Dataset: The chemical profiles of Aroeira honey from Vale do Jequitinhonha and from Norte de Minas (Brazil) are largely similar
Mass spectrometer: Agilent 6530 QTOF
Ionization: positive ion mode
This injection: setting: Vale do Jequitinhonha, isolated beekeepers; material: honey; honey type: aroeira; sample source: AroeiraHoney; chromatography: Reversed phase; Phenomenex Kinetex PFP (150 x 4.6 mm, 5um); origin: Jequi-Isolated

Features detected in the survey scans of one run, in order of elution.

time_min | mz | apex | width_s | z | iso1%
11.56 | 157.122 | 2.5e3 | 5 | - | -
11.56 | 422.173 | 2.4e3 | 3 | - | -
11.56 | 609.263 | 2.1e3 | 3 | - | -
11.56 | 423.169 | 1.9e3 | 3 | - | -
11.56 | 505.210 | 1.9e3 | 7 | - | -
11.56 | 419.158 | 1.8e3 | 5 | - | -
11.56 | 253.108 | 1.3e3 | 6 | - | -
11.56 | 465.144 | 1.3e3 | 3 | - | -
11.56 | 513.142 | 1.2e3 | 5 | - | -
11.56 | 195.069 | 1.2e3 | 6 | - | -
11.56 | 311.013 | 1.1e3 | 7 | - | -
11.56 | 345.131 | 1.1e3 | 6 | - | -
11.56 | 641.216 | 9.8e2 | 2 | - | -
11.56 | 335.139 | 9.5e2 | 6 | - | -
11.56 | 383.160 | 8.3e2 | 3 | - | -
11.57 | 153.024 | 2.5e3 | 6 | - | -
11.57 | 453.113 | 2.1e3 | 4 | - | -
11.57 | 459.128 | 2.1e3 | 3 | - | -
11.57 | 153.091 | 2.0e3 | 8 | - | -
11.57 | 213.081 | 1.6e3 | 3 | - | -
11.57 | 481.110 | 1.4e3 | 4 | - | -
11.57 | 194.073 | 1.3e3 | 5 | - | -
11.57 | 647.232 | 1.2e3 | 3 | - | -
11.57 | 535.124 | 1.2e3 | 4 | - | -
11.57 | 277.104 | 1.1e3 | 5 | - | -
11.57 | 389.183 | 1.1e3 | 6 | - | -
11.57 | 611.263 | 1.1e3 | 3 | - | -
11.57 | 282.182 | 1.1e3 | 5 | - | -
11.57 | 489.235 | 1.0e3 | 6 | - | -
11.57 | 327.142 | 1.0e3 | 5 | - | -
11.57 | 273.096 | 9.9e2 | 11 | - | -
11.57 | 181.057 | 9.6e2 | 7 | - | -
11.57 | 475.096 | 9.5e2 | 4 | - | -
11.57 | 239.091 | 9.4e2 | 3 | - | -
11.57 | 367.130 | 8.9e2 | 3 | - | -
11.57 | 185.117 | 2.5e3 | 10 | - | -
11.57 | 241.119 | 1.8e3 | 6 | - | -
11.57 | 419.191 | 1.1e3 | 4 | - | -
11.57 | 347.016 | 1.0e3 | 4 | - | -
11.57 | 339.136 | 9.9e2 | 5 | - | -
11.57 | 251.127 | 9.6e2 | 10 | - | -
11.57 | 351.139 | 9.5e2 | 5 | - | -
11.57 | 153.138 | 9.5e2 | 19 | - | -
11.57 | 241.034 | 9.3e2 | 6 | - | -
11.57 | 693.314 | 8.4e2 | 3 | - | -
11.57 | 165.022 | 8.2e2 | 3 | - | -
11.58 | 257.135 | 2.9e3 | 8 | - | -
11.58 | 365.108 | 1.5e3 | 8 | - | -
11.58 | 321.124 | 1.4e3 | 3 | - | -
11.58 | 231.053 | 1.4e3 | 4 | - | -
11.58 | 210.052 | 1.3e3 | 6 | - | -
11.58 | 245.033 | 1.3e3 | 5 | - | -
11.59 | 641.334 | 1.7e3 | 4 | - | -
11.59 | 361.116 | 1.3e3 | 3 | - | -
11.59 | 265.022 | 1.2e3 | 11 | - | -
11.59 | 446.797 | 1.1e3 | 40 | - | -
11.59 | 213.046 | 1.1e3 | 10 | - | -
11.59 | 229.068 | 1.0e3 | 4 | - | -
11.59 | 323.107 | 9.4e2 | 6 | - | -
11.59 | 289.094 | 9.4e2 | 6 | - | -
11.59 | 316.959 | 8.8e2 | 5 | - | -
11.59 | 225.108 | 8.7e2 | 7 | - | -
11.60 | 167.107 | 9.6e2 | 6 | - | -
11.61 | 297.240 | 2.6e3 | 59 | - | -
11.61 | 365.103 | 1.4e3 | 7 | - | -
11.61 | 311.109 | 9.2e2 | 7 | - | -
11.62 | 257.131 | 2.5e3 | 4 | - | -
11.62 | 349.096 | 1.9e3 | 11 | - | -
11.62 | 237.108 | 1.3e3 | 10 | - | -
11.62 | 123.117 | 1.3e3 | 9 | - | -
11.62 | 194.120 | 1.1e3 | 3 | - | -
11.62 | 269.133 | 1.0e3 | 7 | - | -
11.62 | 148.040 | 9.6e2 | 6 | - | -
11.62 | 443.802 | 9.4e2 | 19 | - | -
11.62 | 270.116 | 9.2e2 | 4 | - | -
11.62 | 309.204 | 8.5e2 | 12 | - | -
11.62 | 311.139 | 8.4e2 | 4 | - | -
11.63 | 315.159 | 2.3e3 | 7 | - | -
11.63 | 269.099 | 1.6e3 | 4 | - | -
11.63 | 252.106 | 1.0e3 | 6 | - | -
11.63 | 223.063 | 1.0e3 | 17 | - | -
11.63 | 116.931 | 1.0e3 | 2 | - | -
11.63 | 334.165 | 1.0e3 | 11 | - | -
11.63 | 133.100 | 1.1e3 | 6 | - | -
11.64 | 195.093 | 2.7e3 | 4 | - | -
11.64 | 337.119 | 2.5e3 | 6 | - | -
11.64 | 224.133 | 1.3e3 | 6 | - | -
11.64 | 105.034 | 1.2e3 | 5 | - | -
11.65 | 191.105 | 2.0e3 | 6 | - | -
11.65 | 265.100 | 1.6e3 | 3 | - | -
11.65 | 532.298 | 1.4e3 | 4 | - | -
11.65 | 111.087 | 1.2e3 | 6 | - | -
11.65 | 361.099 | 1.0e3 | 5 | - | -
11.65 | 137.099 | 1.0e3 | 14 | - | -
11.65 | 316.163 | 9.7e2 | 5 | - | -
11.65 | 155.105 | 8.6e2 | 9 | - | -
11.66 | 217.082 | 1.4e3 | 4 | - | -
11.66 | 271.117 | 1.2e3 | 22 | - | -
11.66 | 339.141 | 1.0e3 | 5 | - | -
11.66 | 383.187 | 1.0e3 | 4 | - | -
11.66 | 381.088 | 1.0e3 | 5 | - | -
11.68 | 243.121 | 2.6e3 | 5 | - | -
11.68 | 181.055 | 1.6e3 | 7 | - | -
11.68 | 161.063 | 1.3e3 | 4 | - | -
11.68 | 277.135 | 1.2e3 | 3 | - | -
11.68 | 261.044 | 1.0e3 | 13 | - | -
11.68 | 384.197 | 9.9e2 | 3 | - | -
11.68 | 299.158 | 9.1e2 | 7 | - | -
11.68 | 194.861 | 8.4e2 | 3 | - | -
11.68 | 133.101 | 1.4e3 | 12 | - | -
11.68 | 114.093 | 1.3e3 | 9 | - | -
11.68 | 213.078 | 1.2e3 | 3 | - | -
11.68 | 281.134 | 1.1e3 | 9 | - | -
11.68 | 124.113 | 1.0e3 | 4 | - | -
11.68 | 133.065 | 1.0e3 | 5 | - | -
11.68 | 241.143 | 1.0e3 | 2 | - | -
11.68 | 217.109 | 1.0e3 | 4 | - | -
11.69 | 318.125 | 1.8e3 | 4 | - | -
11.69 | 286.140 | 1.5e3 | 3 | - | -
11.69 | 414.200 | 1.3e3 | 6 | - | -
11.69 | 281.102 | 1.2e3 | 12 | - | -
11.69 | 240.139 | 1.1e3 | 5 | - | -
11.69 | 280.150 | 1.1e3 | 6 | - | -
11.69 | 433.188 | 1.1e3 | 2 | - | -
11.69 | 153.022 | 1.0e3 | 2 | - | -
11.69 | 379.282 | 9.4e2 | 10 | - | -
11.70 | 455.180 | 1.8e3 | 9 | 1 | 39
11.70 | 450.210 | 1.6e3 | 9 | - | -
11.70 | 128.951 | 1.4e3 | 11 | - | -
11.70 | 255.119 | 1.2e3 | 8 | - | -
11.70 | 415.163 | 1.1e3 | 7 | - | -
11.70 | 287.150 | 9.6e2 | 7 | - | -
11.70 | 233.139 | 8.9e2 | 4 | - | -
11.71 | 163.118 | 1.1e3 | 10 | - | -
11.71 | 137.964 | 1.1e3 | 19 | - | -
11.71 | 223.098 | 9.7e2 | 8 | - | -
11.71 | 432.188 | 8.5e2 | 4 | - | -
11.72 | 455.185 | 2.4e3 | 4 | 1 | 30
11.72 | 348.125 | 1.7e3 | 4 | - | -
11.72 | 410.151 | 1.2e3 | 5 | - | -
11.72 | 144.101 | 1.1e3 | 12 | - | -
11.72 | 158.060 | 9.9e2 | 13 | - | -
11.72 | 193.077 | 9.8e2 | 4 | - | -
11.72 | 255.059 | 8.7e2 | 8 | - | -
11.73 | 331.174 | 1.8e3 | 11 | - | -
11.73 | 363.103 | 1.4e3 | 4 | - | -
11.73 | 239.088 | 1.2e3 | 8 | - | -
11.73 | 307.112 | 1.2e3 | 11 | - | -
11.73 | 179.070 | 1.1e3 | 16 | - | -
11.73 | 349.181 | 9.9e2 | 5 | - | -
11.74 | 162.113 | 1.6e3 | 7 | - | -
11.74 | 241.140 | 1.2e3 | 3 | - | -
11.74 | 142.123 | 2.0e3 | 7 | - | -
11.74 | 331.111 | 1.5e3 | 6 | - | -
11.74 | 239.126 | 1.2e3 | 7 | - | -
11.74 | 221.118 | 1.1e3 | 10 | - | -
11.74 | 114.091 | 1.1e3 | 7 | - | -
11.74 | 133.050 | 9.8e2 | 6 | - | -
11.74 | 164.930 | 8.7e2 | 11 | - | -
11.74 | 305.158 | 8.3e2 | 4 | - | -
11.75 | 311.111 | 1.7e3 | 4 | - | -
11.75 | 368.071 | 1.0e3 | 6 | - | -
11.76 | 329.172 | 2.7e3 | 12 | - | -
11.76 | 308.092 | 2.0e3 | 12 | - | -
11.76 | 150.124 | 1.9e3 | 8 | - | -
11.76 | 123.116 | 1.8e3 | 6 | - | -
11.76 | 249.043 | 1.8e3 | 10 | - | -
11.76 | 161.060 | 1.7e3 | 17 | - | -
11.76 | 292.201 | 1.1e3 | 13 | - | -
11.76 | 337.123 | 1.0e3 | 6 | - | -
11.76 | 195.095 | 9.5e2 | 5 | - | -
11.76 | 361.103 | 9.4e2 | 5 | - | -
11.76 | 193.121 | 8.9e2 | 4 | - | -
11.77 | 192.005 | 2.7e3 | 6 | - | -
11.77 | 107.050 | 2.6e3 | 5 | - | -
11.77 | 175.024 | 1.8e3 | 4 | - | -
11.77 | 217.051 | 1.8e3 | 4 | - | -
11.77 | 186.149 | 1.4e3 | 30 | - | -
11.77 | 218.049 | 1.2e3 | 3 | - | -
11.77 | 685.364 | 1.2e3 | 4 | - | -
11.77 | 273.175 | 1.2e3 | 4 | - | -
11.77 | 251.125 | 9.4e2 | 11 | - | -
11.77 | 170.998 | 9.2e2 | 3 | - | -
11.77 | 371.066 | 9.2e2 | 3 | - | -
11.77 | 152.903 | 8.5e2 | 16 | - | -
11.78 | 250.040 | 3.0e3 | 4 | - | -
11.78 | 288.978 | 2.8e3 | 4 | - | -
11.78 | 309.128 | 2.7e3 | 4 | - | -
11.78 | 469.157 | 1.5e3 | 4 | - | -
11.78 | 143.063 | 1.3e3 | 13 | - | -
11.78 | 354.174 | 1.2e3 | 4 | - | -
11.78 | 255.124 | 1.0e3 | 8 | - | -
11.78 | 234.206 | 9.4e2 | 5 | - | -
11.78 | 329.072 | 8.4e2 | 3 | - | -
11.79 | 237.008 | 3.0e3 | 5 | - | -
11.79 | 315.157 | 2.5e3 | 10 | - | -
11.79 | 211.084 | 1.9e3 | 6 | - | -
11.79 | 321.126 | 1.8e3 | 4 | - | -
11.79 | 232.029 | 1.7e3 | 5 | - | -
11.79 | 495.097 | 1.5e3 | 2 | - | -
11.79 | 111.091 | 1.1e3 | 4 | - | -
11.79 | 341.140 | 8.4e2 | 8 | - | -
11.79 | 237.111 | 2.9e3 | 7 | - | -
11.79 | 153.130 | 1.8e3 | 4 | - | -
11.79 | 379.109 | 1.7e3 | 3 | - | -
11.79 | 151.110 | 1.2e3 | 5 | - | -
11.79 | 111.080 | 1.1e3 | 4 | - | -
11.79 | 179.107 | 1.0e3 | 7 | - | -
11.79 | 263.240 | 1.0e3 | 5 | - | -
11.80 | 246.206 | 2.9e3 | 5 | - | -
11.80 | 289.100 | 2.1e3 | 6 | - | -
11.80 | 151.113 | 1.4e3 | 4 | - | -
11.80 | 198.147 | 1.4e3 | 5 | - | -
11.80 | 194.974 | 1.3e3 | 5 | - | -
11.80 | 253.104 | 1.3e3 | 8 | - | -
11.80 | 270.118 | 1.3e3 | 6 | - | -
11.80 | 391.284 | 1.2e3 | 30 | - | -
11.80 | 161.097 | 1.0e3 | 8 | - | -
11.80 | 269.066 | 1.0e3 | 6 | - | -
11.80 | 234.149 | 1.0e3 | 25 | - | -
11.80 | 139.110 | 1.0e3 | 4 | - | -
11.80 | 213.043 | 9.8e2 | 6 | - | -
11.81 | 111.045 | 2.6e3 | 5 | - | -
11.81 | 181.122 | 2.4e3 | 3 | - | -
11.81 | 316.117 | 2.0e3 | 5 | - | -
11.81 | 243.158 | 2.0e3 | 5 | - | -
11.81 | 149.096 | 1.6e3 | 8 | - | -
11.81 | 110.070 | 1.5e3 | 8 | - | -
11.81 | 210.150 | 1.5e3 | 4 | - | -
11.81 | 299.057 | 1.5e3 | 5 | - | -
11.81 | 245.078 | 1.4e3 | 15 | - | -
11.81 | 361.152 | 9.3e2 | 5 | - | -
11.81 | 210.123 | 8.2e2 | 6 | - | -
11.82 | 191.106 | 2.9e3 | 4 | - | -
11.82 | 163.113 | 1.9e3 | 4 | - | -
11.82 | 317.116 | 1.6e3 | 4 | - | -
11.82 | 121.099 | 1.4e3 | 17 | - | -
11.82 | 149.114 | 1.2e3 | 13 | - | -
11.82 | 116.976 | 1.1e3 | 24 | - | -
11.82 | 943.991 | 1.0e3 | 45 | - | -
11.82 | 247.208 | 8.8e2 | 4 | - | -
11.82 | 225.019 | 8.6e2 | 5 | - | -
11.83 | 264.103 | 2.7e3 | 5 | - | -
11.83 | 315.107 | 2.3e3 | 5 | - | -
11.83 | 369.062 | 2.0e3 | 30 | - | -
11.83 | 265.021 | 1.4e3 | 8 | - | -
11.83 | 263.124 | 1.4e3 | 6 | - | -
11.83 | 179.143 | 1.2e3 | 12 | - | -
11.83 | 235.096 | 1.0e3 | 5 | - | -
11.84 | 363.112 | 1.5e3 | 14 | - | -
11.84 | 185.118 | 1.2e3 | 6 | - | -
11.84 | 361.215 | 1.1e3 | 3 | - | -
11.84 | 351.150 | 8.6e2 | 6 | - | -
11.85 | 382.149 | 1.4e3 | 21 | - | -
11.85 | 275.122 | 1.2e3 | 5 | - | -
11.85 | 436.216 | 1.0e3 | 3 | - | -
11.85 | 431.184 | 8.8e2 | 8 | - | -
11.85 | 110.975 | 2.4e3 | 12 | - | -
11.85 | 273.173 | 1.2e3 | 10 | - | -
11.85 | 207.033 | 1.1e3 | 6 | - | -
11.85 | 281.045 | 1.1e3 | 17 | - | -
11.85 | 269.100 | 9.2e2 | 6 | - | -
11.85 | 270.115 | 8.9e2 | 6 | - | -
11.85 | 576.323 | 8.6e2 | 5 | - | -
11.85 | 134.942 | 8.5e2 | 6 | - | -
11.86 | 348.123 | 2.4e3 | 19 | - | -
11.86 | 261.132 | 1.6e3 | 9 | - | -
11.86 | 150.127 | 1.6e3 | 10 | - | -
11.86 | 421.076 | 9.5e2 | 5 | - | -
11.86 | 136.023 | 9.2e2 | 8 | - | -
11.86 | 151.075 | 8.5e2 | 16 | - | -
11.87 | 239.089 | 1.2e3 | 6 | - | -
11.87 | 201.018 | 1.2e3 | 7 | - | -
11.87 | 153.136 | 9.9e2 | 9 | - | -
11.87 | 289.094 | 8.8e2 | 3 | - | -
11.87 | 292.197 | 8.8e2 | 7 | - | -
11.88 | 215.126 | 1.3e3 | 6 | - | -
11.89 | 213.149 | 2.9e3 | 6 | - | -
11.89 | 149.112 | 1.3e3 | 3 | - | -
11.89 | 123.117 | 1.1e3 | 2 | - | -
11.89 | 151.114 | 9.6e2 | 4 | - | -
11.89 | 137.100 | 8.3e2 | 5 | - | -
11.90 | 337.118 | 1.9e3 | 5 | - | -
11.90 | 279.063 | 1.7e3 | 4 | - | -
11.90 | 223.096 | 1.3e3 | 4 | - | -
11.90 | 133.050 | 1.2e3 | 15 | - | -
11.90 | 307.116 | 9.3e2 | 5 | - | -
11.90 | 376.202 | 1.4e3 | 5 | - | -
11.90 | 217.106 | 1.4e3 | 14 | - | -
11.90 | 185.115 | 1.3e3 | 5 | - | -
11.90 | 361.100 | 1.2e3 | 10 | - | -
11.90 | 198.127 | 1.2e3 | 8 | - | -
11.90 | 105.034 | 1.1e3 | 15 | - | -
11.90 | 441.178 | 9.4e2 | 7 | - | -
11.90 | 233.136 | 8.9e2 | 10 | - | -
11.90 | 137.966 | 8.7e2 | 4 | - | -
11.90 | 279.119 | 8.3e2 | 11 | - | -
11.90 | 124.990 | 8.3e2 | 12 | - | -
11.91 | 303.148 | 1.4e3 | 15 | - | -
11.91 | 170.996 | 1.1e3 | 10 | - | -
11.91 | 381.081 | 1.1e3 | 8 | - | -
11.91 | 204.889 | 1.0e3 | 20 | - | -
11.91 | 186.126 | 9.5e2 | 5 | - | -
11.92 | 405.247 | 2.5e3 | 11 | - | -
11.92 | 455.184 | 1.6e3 | 7 | - | -
11.92 | 279.066 | 1.1e3 | 4 | - | -
11.93 | 249.109 | 2.9e3 | 5 | - | -
11.93 | 129.102 | 2.3e3 | 29 | - | -
11.93 | 325.126 | 1.8e3 | 4 | - | -
11.93 | 310.133 | 1.3e3 | 3 | - | -
11.93 | 311.142 | 1.2e3 | 4 | - | -
11.93 | 279.161 | 1.1e3 | 18 | - | -
11.93 | 309.210 | 8.7e2 | 5 | - | -
11.93 | 229.143 | 8.3e2 | 3 | - | -
11.94 | 102.128 | 2.5e3 | 55 | - | -
11.94 | 376.195 | 2.4e3 | 6 | - | -
11.94 | 265.144 | 1.9e3 | 6 | - | -
11.94 | 269.062 | 1.3e3 | 9 | - | -
11.94 | 477.822 | 1.3e3 | 9 | - | -
11.94 | 261.045 | 1.2e3 | 7 | - | -
11.94 | 427.145 | 1.1e3 | 6 | - | -
11.94 | 165.090 | 9.8e2 | 9 | - | -
11.94 | 149.115 | 9.6e2 | 6 | - | -
11.94 | 211.134 | 8.7e2 | 6 | - | -
11.95 | 346.155 | 1.7e3 | 7 | - | -
11.95 | 352.097 | 1.7e3 | 13 | - | -
11.95 | 123.118 | 1.4e3 | 5 | - | -
11.95 | 207.101 | 1.4e3 | 8 | - | -
11.95 | 121.101 | 1.3e3 | 7 | - | -
11.95 | 441.803 | 1.3e3 | 33 | - | -
11.95 | 119.086 | 1.1e3 | 11 | - | -
11.95 | 181.084 | 1.0e3 | 3 | - | -
11.95 | 441.299 | 1.0e3 | 13 | - | -
11.95 | 251.124 | 9.6e2 | 2 | - | -
11.95 | 417.199 | 9.3e2 | 12 | - | -
11.95 | 309.205 | 9.2e2 | 7 | - | -
11.95 | 243.029 | 9.0e2 | 4 | - | -
11.95 | 348.086 | 2.0e3 | 28 | - | -
11.95 | 163.076 | 9.8e2 | 9 | - | -
11.95 | 133.066 | 9.7e2 | 9 | - | -
11.95 | 130.065 | 8.9e2 | 7 | - | -
11.96 | 297.113 | 2.6e3 | 4 | - | -
11.96 | 220.111 | 1.6e3 | 3 | - | -
11.96 | 349.093 | 1.4e3 | 7 | - | -
11.96 | 114.093 | 1.3e3 | 10 | - | -
11.96 | 143.065 | 1.3e3 | 8 | - | -
11.96 | 104.107 | 1.1e3 | 29 | - | -
11.96 | 233.077 | 1.1e3 | 3 | - | -
11.96 | 239.093 | 1.1e3 | 6 | - | -
11.96 | 311.106 | 9.1e2 | 10 | - | -
11.96 | 176.986 | 8.4e2 | 4 | - | -
11.97 | 305.129 | 2.3e3 | 4 | - | -
11.97 | 257.118 | 2.2e3 | 5 | - | -
11.97 | 201.123 | 1.7e3 | 19 | - | -
11.97 | 251.163 | 1.4e3 | 5 | - | -
11.97 | 349.186 | 1.3e3 | 9 | - | -
11.97 | 116.931 | 1.2e3 | 14 | - | -
11.97 | 144.102 | 1.2e3 | 8 | - | -
11.97 | 265.025 | 1.1e3 | 14 | - | -
11.97 | 289.126 | 1.0e3 | 10 | - | -
11.97 | 316.159 | 9.7e2 | 8 | - | -
11.97 | 179.074 | 9.6e2 | 6 | - | -
11.97 | 120.954 | 9.6e2 | 9 | - | -
11.97 | 447.795 | 8.8e2 | 15 | - | -
11.98 | 268.066 | 2.1e3 | 33 | - | -
11.98 | 450.245 | 2.1e3 | 5 | - | -
11.98 | 244.942 | 1.9e3 | 26 | - | -
11.98 | 241.091 | 1.3e3 | 5 | - | -
11.98 | 127.074 | 1.2e3 | 19 | - | -
11.98 | 313.177 | 1.1e3 | 15 | - | -
11.98 | 193.159 | 9.4e2 | 24 | - | -
11.98 | 341.150 | 9.2e2 | 10 | - | -
11.98 | 457.184 | 8.3e2 | 6 | - | -
11.99 | 313.126 | 2.8e3 | 7 | - | -
11.99 | 335.140 | 1.6e3 | 7 | - | -
11.99 | 207.032 | 1.0e3 | 11 | - | -
11.99 | 267.158 | 1.0e3 | 6 | - | -
11.99 | 428.162 | 9.9e2 | 9 | - | -
11.99 | 337.155 | 9.7e2 | 4 | - | -
12.00 | 353.244 | 2.7e3 | 4 | - | -
12.00 | 368.068 | 1.4e3 | 21 | - | -
12.00 | 317.120 | 1.3e3 | 31 | - | -
12.00 | 221.117 | 1.1e3 | 10 | - | -
12.00 | 331.111 | 1.1e3 | 3 | - | -
12.01 | 367.166 | 2.7e3 | 5 | - | -
12.01 | 109.075 | 2.3e3 | 10 | - | -
12.01 | 449.791 | 1.9e3 | 21 | - | -
12.01 | 273.169 | 1.9e3 | 9 | - | -
12.01 | 261.129 | 1.7e3 | 12 | - | -
12.01 | 122.130 | 1.4e3 | 4 | - | -
12.01 | 198.146 | 1.3e3 | 7 | - | -
12.01 | 149.093 | 9.6e2 | 4 | - | -
12.01 | 253.103 | 9.0e2 | 10 | - | -
12.01 | 361.150 | 8.7e2 | 5 | - | -
12.01 | 329.172 | 2.5e3 | 10 | - | -
12.01 | 136.113 | 2.0e3 | 48 | - | -
12.01 | 158.191 | 1.6e3 | 5 | - | -
12.01 | 287.147 | 1.5e3 | 9 | - | -
12.01 | 281.173 | 1.4e3 | 6 | - | -
12.01 | 170.155 | 1.3e3 | 4 | - | -
